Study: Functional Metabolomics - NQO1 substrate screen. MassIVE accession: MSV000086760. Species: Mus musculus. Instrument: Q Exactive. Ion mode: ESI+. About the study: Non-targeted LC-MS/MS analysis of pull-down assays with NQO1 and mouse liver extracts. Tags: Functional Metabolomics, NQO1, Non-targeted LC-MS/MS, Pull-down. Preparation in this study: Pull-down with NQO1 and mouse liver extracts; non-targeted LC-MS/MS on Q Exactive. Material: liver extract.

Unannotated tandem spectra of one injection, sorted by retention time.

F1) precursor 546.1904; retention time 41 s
76.0218;21 / 84.0446;3 / 116.0166;4 / 130.0500;5 / 131.1180;4 / 144.0115;5 / 162.0221;26 / 179.0486;42 / 233.0594;11 / 239.1062;100 /
308.0914;36

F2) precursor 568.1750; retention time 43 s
201.0305;10 / 261.0884;100 / 312.0630;5 / 313.0474;4 / 330.0735;97

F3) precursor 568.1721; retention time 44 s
201.0306;10 / 261.0885;100 / 312.0637;5 / 313.0468;4 / 330.0737;94

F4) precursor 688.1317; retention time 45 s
97.0285;16 / 136.0616;23 / 159.0595;5 / 198.9768;8 / 200.9327;73 / 216.9877;21 / 239.1061;5 / 250.0940;25 / 261.0891;25 / 261.1273;29 /
283.0705;100 / 292.2965;3 / 296.9542;23 / 299.0430;3 / 314.9642;6 / 330.0751;7 / 348.0741;3 / 352.0568;4 / 354.8288;3 / 450.0193;20 /
458.1516;3

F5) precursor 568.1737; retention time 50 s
201.0303;10 / 261.0884;100 / 312.0629;6 / 313.0465;5 / 330.0735;92

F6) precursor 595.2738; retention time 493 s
87.0256;6 / 122.1282;6 / 126.0219;11 / 126.1484;7 / 329.3500;8 / 536.2308;11 / 554.2475;100

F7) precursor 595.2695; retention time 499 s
58.0643;3 / 79.0214;7 / 126.0219;34 / 159.1170;5 / 457.1516;5 / 463.2718;6 / 481.2787;7 / 536.2341;11 / 554.2479;100

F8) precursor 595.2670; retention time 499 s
52.9198;4 / 79.0213;12 / 90.1115;5 / 126.0221;36 / 193.8911;5 / 259.1643;6 / 296.0828;6 / 463.2615;9 / 536.2363;14 / 554.2451;100

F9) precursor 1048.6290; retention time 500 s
70.0654;3 / 86.0966;4 / 120.0811;4 / 126.0221;100 / 145.1014;3 / 159.1171;7 / 161.1324;4 / 208.0641;5 / 319.2412;6 / 337.2539;13 /
355.2633;8 / 462.2656;12 / 480.2786;32 / 1034.7343;3

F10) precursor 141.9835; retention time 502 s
56.9654;5 / 59.9307;20 / 76.9986;19 / 77.9965;16 / 86.0039;33 / 87.0016;24 / 89.0080;9 / 95.0093;6 / 96.0068;5 / 96.0811;4 /
98.0130;17 / 100.9570;27 / 101.0032;17 / 107.0188;5 / 109.0196;6 / 118.9675;100 / 141.9834;5

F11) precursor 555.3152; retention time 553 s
148.0040;100 / 186.0360;5 / 251.3173;4 / 302.9294;5 / 327.9524;5 / 359.2346;6 / 395.2537;7 / 413.2662;18 / 484.2502;8 / 520.2719;14 /
538.2797;8

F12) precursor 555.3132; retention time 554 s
148.0040;100 / 178.1212;4 / 233.7618;4 / 248.2690;4 / 395.2570;13 / 413.2681;23 / 484.2503;14 / 486.0923;4 / 520.2716;14 / 538.2822;22 /
540.7618;5

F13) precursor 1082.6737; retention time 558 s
79.8824;7 / 126.0221;16 / 159.1168;9 / 164.9224;7 / 208.0640;12 / 209.1319;10 / 227.1421;12 / 319.2444;17 / 337.2535;54 / 358.1669;7 /
456.3607;8 / 462.2682;100 / 480.2762;19 / 498.2914;8 / 598.5516;7 / 913.7423;9

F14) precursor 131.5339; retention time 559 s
78.9992;9 / 79.0181;4 / 88.0044;100 / 97.0097;24 / 111.0203;7 / 115.9642;28 / 116.9721;3

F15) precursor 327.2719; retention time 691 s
69.0705;4 / 77.0056;44 / 81.0704;4 / 83.0860;3 / 90.9769;5 / 95.0160;100 / 95.0858;4 / 97.1017;6 / 118.0320;11 / 309.2625;5 /
327.2723;43

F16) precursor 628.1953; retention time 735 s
73.0472;63 / 75.0263;4 / 91.0574;52 / 114.0736;6 / 149.0454;13 / 167.0558;9 / 223.0639;57 / 225.0431;28 / 227.0213;4 / 268.9789;8 /
281.0503;12 / 283.0308;3 / 285.0100;68 / 297.0825;8 / 299.0623;38 / 341.0177;3 / 355.0703;100 / 359.0282;15 / 371.1025;32 / 373.0811;6 /
429.0927;5

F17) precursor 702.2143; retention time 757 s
73.0472;82 / 90.9769;10 / 91.0575;83 / 114.0736;8 / 149.0448;24 / 158.9644;14 / 167.0558;28 / 221.0833;5 / 223.0641;66 / 225.0430;36 /
226.9520;26 / 227.0229;7 / 239.0960;5 / 268.9799;12 / 281.0508;19 / 283.0315;5 / 285.0096;65 / 297.0824;10 / 299.0620;68 / 329.8018;4 /
341.0184;12 / 343.0017;5 / 355.0703;100 / 359.0298;48 / 371.1017;36 / 373.0817;8 / 426.0318;4 / 429.0900;26

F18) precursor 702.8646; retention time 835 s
90.9768;49 / 158.9643;55 / 226.9518;100 / 294.9401;6 / 362.9279;10

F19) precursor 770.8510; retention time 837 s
90.9768;50 / 158.9643;55 / 226.9518;100 / 362.9269;12 / 430.9140;3

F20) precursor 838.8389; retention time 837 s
90.9768;37 / 158.9644;54 / 226.9518;100 / 362.9270;12 / 430.9141;8

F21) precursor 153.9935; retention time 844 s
71.9406;27 / 79.9968;5 / 80.9956;11 / 89.0021;33 / 90.0009;61 / 92.0061;24 / 98.0074;5 / 99.0062;11 / 101.0112;100 / 110.0167;5 /
112.0181;14 / 112.9669;45 / 113.0167;34 / 117.9596;14 / 118.9599;5 / 119.9572;19 / 130.9775;5 / 135.9703;7 / 136.9708;3 / 137.9678;11 /
140.9755;4 / 142.9732;7

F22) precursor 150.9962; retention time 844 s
68.9431;8 / 68.9826;5 / 77.9990;41 / 78.0137;12 / 82.0140;14 / 87.0042;100 / 89.0084;40 / 96.0093;5 / 98.0137;82 / 100.0244;24 /
105.0034;8 / 110.0088;24 / 110.0202;19 / 112.9669;62 / 113.9638;79 / 118.9676;6 / 128.0194;58 / 130.9774;3 / 131.9744;16 / 141.9836;8

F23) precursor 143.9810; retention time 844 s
56.9654;14 / 61.0078;10 / 70.0130;71 / 71.0109;5 / 79.0182;100 / 80.0162;8 / 82.0227;9 / 88.0234;19 / 91.0281;16 / 102.9545;5 /
120.9651;19

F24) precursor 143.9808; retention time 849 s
56.9654;15 / 61.0078;11 / 70.0130;75 / 71.0109;6 / 79.0182;100 / 80.0162;7 / 82.0227;8 / 88.0233;15 / 91.0280;14 / 120.9651;4

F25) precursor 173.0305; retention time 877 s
90.9033;3 / 98.9844;4 / 99.0033;7 / 104.0087;6 / 113.9638;10 / 122.0194;54 / 130.9667;4 / 131.9299;8 / 132.0037;52 / 149.9406;9 /
149.9804;3 / 150.0144;100 / 173.0302;4
